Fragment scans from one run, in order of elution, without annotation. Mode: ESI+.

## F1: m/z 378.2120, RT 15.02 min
360.3097   100
361.1530   80
99.1140   69
157.0505   49
115.1400   43
248.1679   35
97.1082   35
141.0844   32
113.0378   30
122.9901   26
343.2800   25
318.1878   25
111.1501   23
101.1007   21

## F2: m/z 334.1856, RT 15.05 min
317.2565   100
316.2403   83
101.1100   37
97.0807   32
169.1334   28
113.1097   25
167.1583   23
149.1515   21
99.0690   20
274.2172   19
109.1334   19
157.1626   17
111.1427   16
215.2756   15

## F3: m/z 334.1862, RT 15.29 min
317.2551   100
316.2891   90
171.1033   36
97.1216   35
157.1386   24
101.0773   22
169.1902   20
215.2554   20
99.0645   19
113.1458   17
299.2058   15
167.1596   14
125.1402   12
274.2306   11

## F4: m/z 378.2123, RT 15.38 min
361.2718   100
97.0791   66
318.0969   62
248.1924   57
113.0546   57
157.1503   54
141.0788   49
123.1530   42
101.1349   40
343.2074   30
359.3484   30
159.1829   22
320.3305   20
137.0612   20

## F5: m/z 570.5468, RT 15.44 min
272.2912   100
225.2017   48
553.4520   39
254.3138   20
328.3629   19
135.1090   8
552.3514   8
271.3350   7
207.1665   5
123.1471   5
149.1245   4

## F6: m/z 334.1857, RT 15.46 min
317.1823   100
316.2223   86
97.1345   34
171.1854   30
215.1877   24
115.0487   21
169.1651   19
123.0930   19
299.1800   19
157.1026   19
111.1458   14
274.2633   14
109.1145   13
149.1056   11

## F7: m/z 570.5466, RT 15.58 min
272.3252   100
225.2278   47
254.2991   19
553.4750   16
328.3358   15
496.5841   13
135.1497   9
123.1242   5
149.1585   5
207.2653   5

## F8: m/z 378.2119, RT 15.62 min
360.2946   100
361.3196   83
99.0512   45
97.0721   43
157.1519   34
141.1771   33
123.1559   33
101.1016   28
113.1333   28
248.1875   26
318.2437   24
369.4318   23
343.3118   23
139.1786   16

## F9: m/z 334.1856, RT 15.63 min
317.1949   100
316.1880   67
171.1123   22
115.1519   20
109.0577   16
113.1104   15
215.2232   13
274.2556   12
167.1648   12
204.1645   12
299.2768   11
111.0768   9
131.1629   9
149.1631   9

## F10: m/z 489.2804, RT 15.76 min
471.3442   100
480.9056   68
472.3517   58
377.1577   25
429.2766   21
401.3479   21
317.1086   21
359.3134   14
453.4030   14
470.4726   13
431.4698   13
433.3720   11
269.2830   11
430.7563   10

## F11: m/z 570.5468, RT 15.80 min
272.3159   100
225.2339   49
514.3224   46
328.3775   15
496.5864   14
553.4770   11
513.3398   8
135.1313   7
271.3204   7
149.1157   5
137.1498   5
207.1991   5
123.1335   4

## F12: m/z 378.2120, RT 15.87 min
360.3120   100
361.2425   76
99.1023   70
113.0753   46
97.0465   41
156.9624   40
115.1465   39
359.4408   37
123.0901   36
248.1616   29
141.1198   27
111.1530   26
101.1036   23
343.1583   23

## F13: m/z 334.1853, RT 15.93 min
317.1336   100
316.2155   82
97.1248   30
215.1052   28
101.0395   28
113.0843   27
169.1325   27
299.2640   27
157.0093   26
171.0985   25
123.1357   22
115.0711   17
167.1456   14
288.2914   10

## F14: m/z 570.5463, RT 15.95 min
272.3156   100
225.2281   48
328.3052   19
254.3215   19
496.5851   15
271.3022   8
135.1262   7
514.4809   7
553.5529   7
207.2316   4
121.1632   4
123.0824   4

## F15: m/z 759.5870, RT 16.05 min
741.6909   100
700.6086   83
699.6769   65
701.7096   59
629.5053   56
742.6816   37
281.0624   36
504.2047   31
729.6370   30
618.3352   28
184.1306   28
513.3616   27
635.6857   25
503.3399   24

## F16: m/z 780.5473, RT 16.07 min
184.0670   100
185.0023   13
724.5308   6
464.2463   2
185.9839   2
626.5999   1
491.2239   1

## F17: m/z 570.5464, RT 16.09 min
272.3032   100
225.2022   42
328.3104   18
254.2670   17
496.5281   13
553.4573   9
514.5973   4
121.0745   4

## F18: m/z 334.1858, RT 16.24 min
317.1056   100
316.2425   66
101.0568   32
171.1109   32
215.2083   29
167.1218   19
109.0601   17
115.0940   16
299.2348   15
149.0883   15
169.1747   15
99.1269   14
111.1466   14
141.1448   13

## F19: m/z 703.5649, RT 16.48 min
184.0153   100
185.0285   25
685.5767   11
186.0312   7
684.5502   7
671.4560   1

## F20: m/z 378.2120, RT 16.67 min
360.3687   100
361.2827   77
99.0286   66
157.1031   53
97.1362   39
115.0693   39
113.0953   33
359.3271   33
248.2058   32
101.0668   30
141.1372   29
317.9852   26
123.0809   25
111.1352   21

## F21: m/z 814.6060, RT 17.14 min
631.4691   100
184.0733   52
146.9818   39
609.4869   20
755.4591   13
629.5443   7
342.3085   3
513.2410   3
341.3043   2
814.5978   2
427.2179   2
95.0854   2
595.8263   2
431.3826   2

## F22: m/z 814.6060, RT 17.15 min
755.5127   100
756.6096   95
629.5847   29
631.5281   8
628.6302   8
627.7048   4
796.6483   2
184.0481   1
782.5715   1

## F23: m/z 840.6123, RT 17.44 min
781.5566   100
655.6390   77
802.6341   75
782.6575   52
184.0780   23
803.6499   22
654.6835   17
657.6686   14
653.7717   8
780.6577   4
822.7319   3
603.7076   3
823.5540   3
791.6385   3

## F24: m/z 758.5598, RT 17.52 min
184.0914   100
185.0359   19
186.0094   3
698.5548   2

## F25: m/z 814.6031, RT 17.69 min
184.0733   100
502.3287   33
524.3127   16
629.5446   12
504.3442   10
341.3066   8
503.3343   7
342.3079   7
343.3107   5
525.3166   5
95.0853   5
125.0000   4
133.1007   4
104.1065   3

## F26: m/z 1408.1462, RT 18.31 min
704.7020   100
703.8057   91
887.7935   79
886.8557   60
705.6652   18
888.7544   17
718.7441   4
717.7257   4
685.7170   3
686.7410   3
367.2010   1
807.8352   1

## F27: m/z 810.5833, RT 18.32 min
184.0733   100
185.0770   31
186.0777   23
124.9998   4
187.0811   3

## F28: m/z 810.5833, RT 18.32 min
184.0961   100
185.0705   36
186.0663   25
187.0715   3
498.5027   1

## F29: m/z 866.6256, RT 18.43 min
808.6464   100
735.6433   40
681.6301   25
734.6523   22
807.6009   18
828.6562   16
733.8975   8
806.6911   8
829.7426   7
725.7983   6
848.2534   5
848.8855   5
683.6108   4
726.5645   4

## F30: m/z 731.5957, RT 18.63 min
184.0733   100
185.0769   27
186.0776   12
125.0000   3

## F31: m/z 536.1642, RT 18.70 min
281.0510   100
299.0617   82
415.0367   55
149.0449   54
344.9764   20
341.0178   15
221.0845   14
359.0283   12
147.0658   11
223.0637   11
326.9658   10
167.0554   9
239.0948   5
225.0429   4

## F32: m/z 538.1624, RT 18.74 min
417.0347   100
283.0481   98
149.0449   86
301.0588   85
281.0510   85
299.0615   72
282.0514   40
300.0621   38
346.9737   24
151.0415   22
343.0156   19
361.0264   17
416.0369   16
147.0657   16

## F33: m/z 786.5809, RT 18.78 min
184.0734   100
185.0770   39
186.0778   36
187.0812   7
645.4846   5
124.9999   5
164.0085   2
623.5058   1
127.0039   1
120.9662   1
98.9840   1

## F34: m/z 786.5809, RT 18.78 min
184.0891   100
185.0715   39
186.0821   37
743.6208   31
645.6011   24
187.1011   8
663.6803   2
498.5559   1
188.0174   1
529.5126   1

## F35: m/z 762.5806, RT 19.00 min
184.0733   100
185.0770   42
186.0777   41
187.0811   9
124.9997   3
188.0830   2
127.0039   1

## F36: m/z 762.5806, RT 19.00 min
184.0606   100
185.0634   50
186.0856   45
187.0854   8
188.1707   2
499.4524   1
505.5032   1

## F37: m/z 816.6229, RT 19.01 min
758.6950   100
631.6808   54
675.5900   23
757.8375   5
781.7548   5
759.3640   3
687.7501   3
504.3601   3
676.2167   3
651.4636   2
184.1482   2
503.3815   2
526.3210   1
554.0662   1

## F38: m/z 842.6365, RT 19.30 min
659.5013   100
184.0733   53
146.9818   31
637.5187   15
783.4922   14
762.1274   2
161.8933   2
235.0547   2
259.9174   2
610.4114   2
787.2076   2
821.8392   2
397.7542   1
199.0117   1

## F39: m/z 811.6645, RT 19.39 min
184.0928   100
185.0489   22
753.7075   12
186.0573   10
630.6218   3
526.4905   2
648.9617   2

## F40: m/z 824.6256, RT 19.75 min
184.0732   100
185.0770   14
198.0889   12
186.0783   6
162.9559   4
164.9534   4
124.9998   3
765.4488   3
346.1821   2
643.1139   2
697.3000   2
199.0886   2
453.8236   1
460.9530   1

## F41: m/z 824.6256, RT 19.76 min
765.5841   100
766.6846   16
764.6522   14
183.9977   12
544.3562   11
792.6969   5
641.5663   3
185.0359   3
806.6697   2
198.1797   2
186.1036   1
700.6370   1
689.0878   1

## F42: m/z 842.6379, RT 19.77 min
784.7261   100
783.7157   79
184.0436   32
657.6473   26
458.3789   22
782.7934   11
701.7433   9
824.8039   8
701.0735   5
659.7186   4
550.4144   4
385.3575   3
825.6516   3
832.8514   3

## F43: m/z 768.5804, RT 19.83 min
184.0500   100
185.0383   17
527.3503   7
587.6523   5
709.5373   4
526.3207   4
186.0499   3
528.3718   2
264.2841   2
627.5942   2
481.3941   2
605.7944   1
480.3503   1
482.4471   1

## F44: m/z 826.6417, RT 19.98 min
767.6787   100
768.7401   73
184.1069   32
796.9650   19
464.4308   18
791.7997   15
505.5942   10
463.5337   9
702.8436   8
650.7911   7
448.4040   7
821.2992   6
641.7283   6
791.0051   6

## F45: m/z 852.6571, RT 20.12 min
793.6975   100
794.6900   76
852.6619   60
792.6117   17
735.7834   10
669.5516   9
817.6556   8
834.7466   7
749.6319   7
820.8301   7
464.4032   6
490.4857   6
807.8281   6
711.6704   6

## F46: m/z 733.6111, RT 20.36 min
184.0732   100
185.0769   26
186.0775   10
124.9995   2
292.2957   1
669.9456   1

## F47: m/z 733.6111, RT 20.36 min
184.0886   100
185.0823   33
715.6469   21
186.0643   12

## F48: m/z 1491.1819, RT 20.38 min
943.7714   100
944.7634   76
760.7107   76
731.7174   53
761.7185   46
732.7279   32
774.6971   7
775.7102   6
745.7753   3
746.7644   2
713.8016   2
914.9282   2
1433.3154   2
863.8451   2

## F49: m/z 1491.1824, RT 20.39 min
943.7025   100
760.6718   68
731.6985   47
774.6903   9
745.7469   3
731.0776   3
863.7812   2
914.8551   2
713.7360   2
884.6288   1
1432.1886   1
944.4097   1

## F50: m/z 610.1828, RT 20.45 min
355.0699   100
221.0844   29
285.0095   22
281.0509   17
299.0616   15
149.0449   14
400.9847   14
239.0948   11
415.0365   10
266.9991   9
418.9955   5
344.9764   4
147.0656   3
167.0555   3

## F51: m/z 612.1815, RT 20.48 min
357.0677   100
355.0698   74
356.0705   55
221.0843   38
149.0448   24
285.0094   24
281.0508   18
287.0064   17
402.9822   17
239.0946   15
299.0616   14
283.0481   13
223.0808   12
222.0845   12

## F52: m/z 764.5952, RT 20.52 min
184.0733   100
186.0778   43
185.0770   40
187.0811   9
124.9998   4
343.1932   1
188.0817   1
127.0043   1
98.9838   1

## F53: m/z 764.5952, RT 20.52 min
184.0524   100
186.0319   51
185.0545   49
187.0774   15
636.9897   5
623.7708   4
721.6458   4
735.6460   3
188.0362   2
478.3900   2
498.4139   2
499.4012   2
504.4095   1
343.2079   1

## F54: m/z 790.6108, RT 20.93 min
184.0733   100
185.0769   39
186.0777   36
187.0810   7
124.9997   4
127.0042   1

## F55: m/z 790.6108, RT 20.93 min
184.1041   100
185.0800   43
186.1030   42
187.0602   8
526.5872   1
188.1192   1
527.4712   1

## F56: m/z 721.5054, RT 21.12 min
184.0733   100
280.2992   17
185.0765   17
186.0783   9
551.3300   8
342.1323   5
281.3000   5
328.8227   5
593.9160   4
422.3910   4
466.3833   4
320.1151   4
246.1038   4
114.8808   4

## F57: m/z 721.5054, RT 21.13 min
184.1081   100
185.1942   17
597.5592   12
479.0056   11
703.5474   10
269.2712   10
574.5461   8
661.4540   8
663.7464   8
705.2158   8
186.1011   8
287.1779   6
621.5773   5
575.5109   5

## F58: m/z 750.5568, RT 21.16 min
184.0930   100
625.5748   69
626.5762   50
392.2648   22
185.0480   20
390.3354   15
707.5591   12
364.2639   9
732.6425   8
663.4548   5
706.4883   5
359.3429   5
609.5984   5
387.2987   4

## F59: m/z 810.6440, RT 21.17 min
184.0639   100
750.6271   56
751.6274   22
792.7392   10
791.7541   8
626.5785   8
749.7281   6
185.0488   5
627.6489   3
625.5858   2
810.6464   1
767.5635   1

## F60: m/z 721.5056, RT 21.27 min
184.0732   100
185.0769   26
186.0777   16
124.9996   2
187.0810   1

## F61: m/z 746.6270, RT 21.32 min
184.0787   100
605.6025   69
185.0560   18
604.6122   9
728.7231   8
603.6293   5
186.0598   3
505.5048   2
606.3343   1
506.3918   1
504.3608   1

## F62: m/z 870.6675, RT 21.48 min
184.0733   100
308.0031   9
146.9820   6
378.1680   5
440.0459   5
759.0692   5
379.6664   4
131.9544   4
98.8647   4
402.7407   4
527.2833   4
196.0121   4
594.8555   4
406.0345   4

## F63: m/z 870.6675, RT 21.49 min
812.7343   100
811.7349   16
490.4387   5
810.9149   4
813.3554   3
184.1564   3
685.8122   2
852.9319   1
687.9039   1
838.8771   1
291.3013   1

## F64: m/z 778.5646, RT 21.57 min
393.3385   100
392.3442   77
390.3503   53
394.3320   40
760.6877   39
386.3013   30
759.7236   22
389.3631   20
385.3171   20
387.3250   15
653.6605   4
749.2786   4
748.5953   3
637.6798   3

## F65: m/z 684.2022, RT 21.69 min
341.0182   100
359.0286   93
355.0703   74
221.0847   48
429.0892   47
225.0432   33
149.0450   33
285.0098   20
281.0512   19
239.0951   18
400.9852   17
299.0619   15
475.0043   9
266.9992   8

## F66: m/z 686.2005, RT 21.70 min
341.0176   100
343.0156   94
361.0262   91
359.0282   89
221.0844   72
355.0698   68
357.0677   66
149.0448   63
360.0287   56
431.0866   56
342.0182   55
225.0430   54
356.0705   45
429.0883   30

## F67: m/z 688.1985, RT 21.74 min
361.0262   100
343.0153   99
357.0678   70
149.0448   61
344.0155   46
221.0843   43
362.0271   41
342.0179   41
363.0237   36
360.0285   35
345.0140   35
341.0185   34
223.0807   34
431.0880   33

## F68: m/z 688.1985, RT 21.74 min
431.1111   100
433.0769   87
432.1006   60
430.1306   25
357.0820   21
429.0947   14
343.0376   14
359.0929   12
358.0876   11
356.0755   8
355.1390   7
344.1284   6
345.0285   6
447.2033   5

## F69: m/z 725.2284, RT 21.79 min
681.6225   100
682.6214   40
386.2738   6
544.6125   5
601.6325   5
583.5700   4
707.7097   3
164.0154   3
562.5953   3
459.3220   2
561.6581   2
364.2907   2
387.4108   2
412.3055   2

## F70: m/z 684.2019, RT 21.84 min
341.0179   100
359.0283   93
355.0700   78
221.0845   49
429.0887   45
225.0431   35
149.0449   34
285.0095   23
281.0509   19
400.9851   19
239.0949   17
299.0617   16
266.9993   8
475.0045   8

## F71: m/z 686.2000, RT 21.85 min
341.0175   100
343.0156   98
361.0261   92
359.0280   81
221.0844   78
149.0448   60
357.0674   58
225.0431   51
355.0705   51
342.0182   43
356.0697   43
431.0870   40
360.0287   35
285.0091   33

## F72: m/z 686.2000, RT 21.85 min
431.0849   100
429.0873   47
430.1341   36
357.0895   18
355.1018   13
341.0236   10
356.1342   8
343.0504   7
341.9875   5
447.1180   4
669.5583   4
340.3188   3
668.7642   3
221.1601   2

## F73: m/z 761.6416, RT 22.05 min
184.0264   100
185.0569   25
743.6886   19
186.0499   11
742.7354   4

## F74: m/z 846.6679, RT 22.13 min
788.7698   100
661.8182   17
787.7810   16
816.6580   2
184.1823   2
705.7695   2
789.7932   1

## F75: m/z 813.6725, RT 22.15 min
184.0834   100
794.7750   23
185.0359   16
753.6273   9
795.7725   5
754.6071   2
186.0992   2
752.6182   1

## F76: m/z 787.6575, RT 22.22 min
184.0968   100
185.0883   25
769.8641   16
186.1162   7
769.0093   6

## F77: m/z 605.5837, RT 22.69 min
588.5742   100
570.6078   62
299.2849   56
346.3651   47
569.8381   6
605.5818   5
300.2668   3
345.4102   3
586.8001   2
589.2681   2
347.1076   1

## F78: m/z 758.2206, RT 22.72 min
281.0512   100
299.0619   87
341.0183   71
149.0450   66
359.0286   64
415.0369   64
355.0703   53
221.0847   52
225.0432   34
184.0735   23
344.9768   19
429.0893   19
239.0952   18
285.0097   14

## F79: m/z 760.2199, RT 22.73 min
184.0733   100
281.0509   94
149.0449   94
299.0616   78
221.0845   57
341.0178   53
359.0284   49
417.0347   48
415.0369   40
355.0701   38
282.0515   37
225.0430   37
283.0481   37
343.0159   37

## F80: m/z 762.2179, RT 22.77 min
184.0734   100
149.0449   64
283.0484   51
301.0590   46
343.0155   42
361.0266   33
417.0354   33
281.0508   32
221.0847   32
299.0622   31
638.5843   27
357.0685   27
294.3158   26
282.0520   26

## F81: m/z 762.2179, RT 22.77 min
507.2066   100
505.1439   95
283.0501   91
506.1805   75
431.0867   66
281.0394   59
638.6656   57
282.0442   50
433.0793   39
432.1165   37
284.0463   32
504.1681   30
301.0506   22
184.0743   21

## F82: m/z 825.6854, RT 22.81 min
184.0352   100
807.7305   24
766.6243   19
765.6503   14
796.4625   5
795.3750   3
764.5007   2
642.6755   2
185.0164   2
641.6844   1

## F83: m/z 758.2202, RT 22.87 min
281.0509   100
299.0616   85
341.0178   69
149.0449   68
415.0366   65
359.0283   63
184.0733   58
221.0845   48
355.0700   48
225.0431   32
344.9768   19
429.0887   19
239.0949   17
285.0097   14

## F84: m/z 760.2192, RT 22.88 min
184.0732   100
149.0448   22
281.0508   19
299.0615   17
341.0179   13
221.0844   12
417.0344   12
359.0281   10
283.0479   9
343.0156   9
301.0587   8
355.0699   8
225.0431   8
415.0363   8

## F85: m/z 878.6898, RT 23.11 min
184.0419   100
185.0426   18
819.6985   9
818.6884   8
694.7601   5
186.1336   4
848.4475   4
695.6216   3
591.5640   3
869.0789   3
640.4765   3
590.4873   2
639.5013   2
860.8806   2

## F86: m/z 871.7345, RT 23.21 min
688.7264   100
812.7744   98
854.0825   50
813.8871   23
769.4274   16
633.4744   15
811.8840   15
825.8695   13
842.7992   12
686.6681   12
748.5834   11
496.3865   8
725.5754   8
840.8852   7

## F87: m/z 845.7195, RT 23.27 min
184.0733   100
612.6081   17
185.0770   11
521.3315   9
521.8315   9
520.8303   9
613.6163   8
264.2690   7
104.1065   5
186.0783   5
369.9787   4
429.2900   3
390.3763   3
631.6242   3

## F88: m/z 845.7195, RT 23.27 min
836.5059   100
837.2601   38
630.8281   27
530.1876   24
816.2346   22
531.0847   20
827.7786   15
631.8189   13
184.1017   12
816.8487   12
815.5241   12
807.0906   9
521.3046   8
754.6136   7

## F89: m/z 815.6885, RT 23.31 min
184.0398   100
185.0446   26
797.7546   26
186.0713   8
806.9084   2
513.9645   1
691.7787   1

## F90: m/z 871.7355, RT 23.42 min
184.0733   100
185.0771   22
186.0780   16
688.6177   10
635.3818   8
599.4254   4
618.9382   4
104.1073   4
271.0670   4
286.9515   4
223.8541   4
96.1316   3
301.1726   3
416.3573   3

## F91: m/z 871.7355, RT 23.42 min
812.7131   100
688.7312   63
853.9841   41
813.7364   36
812.0587   21
635.5649   19
854.7473   17
853.1494   16
835.9531   16
184.0938   11
686.8367   10
862.9195   8
747.5475   7
811.2263   7

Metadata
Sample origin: Homo sapiens
MS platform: LTQ Velos ETD
Sample: clinical group: reference population, no known metabolic disease; material: blood plasma; method: LC-MS/MS lipidomics positive mode
Title: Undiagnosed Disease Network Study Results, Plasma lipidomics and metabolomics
